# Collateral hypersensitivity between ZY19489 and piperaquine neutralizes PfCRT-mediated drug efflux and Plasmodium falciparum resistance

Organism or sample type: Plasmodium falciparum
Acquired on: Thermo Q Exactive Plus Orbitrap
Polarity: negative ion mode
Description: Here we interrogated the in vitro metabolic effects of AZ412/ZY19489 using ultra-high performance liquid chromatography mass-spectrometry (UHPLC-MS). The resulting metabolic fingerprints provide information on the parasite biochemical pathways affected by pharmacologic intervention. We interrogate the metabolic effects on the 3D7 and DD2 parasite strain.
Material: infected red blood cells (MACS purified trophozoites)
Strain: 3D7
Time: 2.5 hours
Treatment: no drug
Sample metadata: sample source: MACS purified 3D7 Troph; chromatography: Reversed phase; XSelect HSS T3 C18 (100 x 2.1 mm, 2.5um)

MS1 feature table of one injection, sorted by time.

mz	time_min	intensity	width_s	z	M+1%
189.094	14.59	3.3e5	8	1	9
250.116	14.59	6.7e4	9	-	-
340.214	14.60	7.7e4	51	1	25
199.062	14.63	1.1e5	8	-	-
415.356	14.64	2.7e5	11	1	25
303.084	14.64	8.2e4	6	-	-
377.137	14.64	5.9e4	6	-	-
422.089	14.65	3.7e5	7	1	15
286.240	14.68	5.3e5	10	1	17
215.177	14.68	8.3e4	18	-	-
233.104	14.69	3.0e5	40	-	-
305.046	14.69	2.4e5	6	1	8
158.083	14.69	1.1e5	18	-	-
157.051	14.72	1.1e5	7	-	-
272.115	14.73	1.6e5	6	1	13
228.125	14.74	1.2e5	7	-	-
202.988	14.74	5.8e4	67	-	-
268.120	14.75	5.9e5	6	1	14
211.098	14.75	2.0e5	9	1	12
355.261	14.76	2.4e5	10	1	21
205.072	14.76	7.5e4	7	-	-
341.246	14.76	6.3e4	68	-	-
182.989	14.81	1.9e5	27	-	-
155.002	14.81	1.1e5	74	-	-
165.039	14.81	7.6e4	28	-	-
198.078	14.84	4.1e5	7	1	10
341.040	14.86	6.9e4	6	-	-
226.146	14.88	6.0e5	89	-	-
172.099	14.88	3.4e5	35	1	9
151.020	14.88	1.4e5	53	-	-
313.130	14.88	7.3e4	7	-	-
292.178	14.89	5.8e4	17	-	-
232.156	14.91	5.8e5	20	1	11
333.112	14.91	2.2e5	6	1	21
179.015	14.91	8.8e4	53	-	-
344.136	14.91	8.6e4	6	-	-
163.062	14.91	8.0e4	6	-	-
495.082	14.91	7.7e4	6	-	-
385.188	14.91	7.1e4	6	-	-
481.086	14.92	8.9e4	7	1	21
217.072	14.93	4.6e5	7	1	11
208.135	14.95	3.7e5	10	1	14
174.961	14.95	6.8e4	12	-	-
270.135	14.95	6.3e4	15	-	-
224.057	14.96	6.5e4	6	-	-
203.035	14.97	1.0e5	53	-	-
174.025	14.99	6.4e4	29	-	-
262.039	15.00	4.0e5	35	-	-
171.067	15.00	2.8e5	7	1	10
263.035	15.01	2.6e5	36	-	-
306.046	15.01	7.8e4	33	-	-
175.021	15.01	7.0e4	13	-	-
221.027	15.01	6.4e4	26	-	-
216.039	15.02	6.3e4	37	-	-
244.156	15.03	1.2e5	18	-	-
151.023	15.03	8.5e4	43	-	-
260.046	15.03	8.1e4	35	-	-
121.030	15.04	5.9e5	86	-	-
217.035	15.04	2.5e5	38	-	-
261.042	15.04	2.5e5	35	-	-
169.088	15.04	1.9e5	13	-	-
238.038	15.04	1.1e5	37	-	-
150.024	15.04	9.7e4	32	-	-
304.177	15.04	9.3e4	29	-	-
239.034	15.04	8.6e4	37	-	-
187.062	15.04	7.9e4	12	-	-
193.034	15.04	6.3e4	51	-	-
218.032	15.05	4.9e5	38	1	5
219.028	15.05	3.9e5	37	1	15
289.167	15.05	1.7e5	54	-	-
131.014	15.05	7.9e4	52	-	-
217.051	15.05	6.4e4	29	-	-
178.019	15.05	6.2e4	29	-	-
147.047	15.05	5.7e4	46	-	-
195.027	15.06	1.7e5	51	-	-
194.031	15.06	1.7e5	51	-	-
163.062	15.06	1.3e5	6	-	-
344.136	15.06	1.1e5	6	-	-
495.082	15.06	8.6e4	6	-	-
323.132	15.06	7.9e4	5	-	-
202.039	15.06	7.8e4	31	-	-
284.115	15.06	6.8e4	6	-	-
302.053	15.06	6.1e4	6	-	-
320.063	15.07	4.0e5	6	1	12
333.112	15.07	3.0e5	6	1	16
385.188	15.07	8.7e4	6	1	24
123.625	15.07	6.5e4	6	-	-
481.086	15.08	1.1e5	6	-	-
129.056	15.09	2.1e5	43	1	10
219.031	15.09	6.5e4	37	-	-
200.987	15.09	5.9e4	5	-	-
455.230	15.10	6.6e4	5	-	-
286.240	15.12	5.6e5	9	1	19
263.135	15.13	5.7e4	8	-	-
264.131	15.14	5.0e5	9	1	10
141.093	15.14	2.8e5	90	-	-
316.124	15.14	2.3e5	8	-	-
263.112	15.14	1.1e5	11	-	-
286.133	15.14	1.0e5	8	-	-
217.126	15.14	8.9e4	8	-	-
227.091	15.14	8.5e4	20	-	-
333.193	15.14	7.4e4	9	-	-
293.120	15.14	6.8e4	6	-	-
247.117	15.15	6.1e5	10	1	9
202.114	15.15	4.7e5	9	1	9
271.121	15.15	1.8e5	8	-	-
326.203	15.15	1.7e5	5	1	12
357.050	15.15	1.4e5	7	-	-
315.128	15.15	7.6e4	8	-	-
221.121	15.15	7.5e4	5	-	-
284.224	15.15	7.4e4	21	-	-
185.100	15.15	7.1e4	9	-	-
167.072	15.15	6.3e4	10	-	-
241.106	15.16	3.3e5	8	1	10
246.121	15.16	3.2e5	9	1	8
317.121	15.16	2.0e5	8	-	-
287.129	15.16	1.3e5	8	-	-
358.225	15.16	8.1e4	11	-	-
341.196	15.16	6.7e4	5	-	-
169.062	15.16	6.1e4	11	-	-
245.121	15.17	6.8e4	11	-	-
392.267	15.18	6.6e4	10	-	-
388.272	15.19	2.2e5	11	-	-
224.130	15.19	1.0e5	24	-	-
260.100	15.20	7.1e4	7	-	-
261.096	15.21	1.3e5	8	-	-
174.961	15.21	6.2e4	17	-	-
345.277	15.22	2.1e5	9	1	21
198.114	15.22	1.8e5	35	1	11
401.340	15.22	1.1e5	15	1	26
242.213	15.22	8.3e4	14	-	-
258.135	15.22	8.2e4	29	-	-
264.138	15.23	1.2e5	23	-	-
242.141	15.23	1.1e5	35	-	-
214.146	15.23	1.1e5	29	-	-
186.078	15.23	8.9e4	11	-	-
231.088	15.24	8.7e4	7	-	-
187.098	15.25	5.6e5	17	1	11
275.170	15.25	8.3e4	13	-	-
286.167	15.27	1.1e5	25	-	-
191.093	15.28	1.6e5	11	-	-
258.102	15.28	1.2e5	8	-	-
374.256	15.28	1.1e5	7	-	-
232.105	15.28	7.1e4	8	-	-
188.098	15.28	6.6e4	7	-	-
313.184	15.28	6.4e4	6	-	-
171.013	15.28	6.3e4	5	-	-
336.113	15.28	6.2e4	6	-	-
215.093	15.28	6.0e4	2	-	-
163.062	15.28	5.8e4	8	-	-
323.132	15.29	2.6e5	7	-	-
439.160	15.29	1.2e5	6	-	-
305.198	15.29	1.1e5	6	-	-
230.140	15.29	6.4e4	30	-	-
367.139	15.29	6.3e4	7	-	-
123.626	15.30	2.8e5	6	-	-
189.094	15.30	2.5e5	8	-	-
250.116	15.30	1.8e5	11	-	-
259.098	15.30	1.6e5	8	-	-
495.082	15.30	1.3e5	9	1	20
455.230	15.30	1.1e5	6	1	29
401.183	15.30	7.9e4	5	-	-
603.263	15.30	7.5e4	5	1	40
322.135	15.30	6.6e4	8	-	-
793.225	15.30	6.1e4	6	-	-
251.112	15.31	3.7e5	11	1	7
481.085	15.31	3.6e5	6	1	18
610.115	15.31	3.6e5	6	1	21
385.188	15.31	3.1e5	6	1	24
344.136	15.31	3.0e5	6	1	16
480.089	15.31	8.9e4	6	-	-
337.148	15.31	8.0e4	6	-	-
215.093	15.32	8.8e4	5	-	-
442.210	15.33	4.4e5	5	1	25
471.225	15.33	1.2e5	4	1	30
360.131	15.33	1.1e5	6	-	-
357.175	15.33	6.2e4	6	-	-
357.107	15.33	6.1e4	6	-	-
116.072	15.33	5.7e4	11	-	-
143.072	15.34	5.2e5	87	1	7
186.114	15.34	2.4e5	15	1	9
278.111	15.34	9.1e4	7	-	-
243.172	15.34	9.0e4	22	-	-
226.070	15.34	7.1e4	7	-	-
279.107	15.35	1.9e5	7	-	-
225.114	15.37	4.8e5	7	1	14
657.943	15.37	1.2e5	6	-	-
203.093	15.37	6.5e4	18	-	-
258.208	15.37	6.0e4	11	-	-
359.126	15.37	6.0e4	6	-	-
465.984	15.39	2.4e5	7	1	11
261.135	15.39	1.0e5	7	-	-
170.119	15.40	3.6e5	54	-	-
188.093	15.40	1.7e5	7	-	-
219.088	15.40	1.1e5	68	-	-
503.961	15.40	9.6e4	6	-	-
233.104	15.41	2.4e5	16	-	-
290.198	15.41	8.0e4	11	-	-
204.125	15.41	7.9e4	17	-	-
184.135	15.41	5.8e4	11	-	-
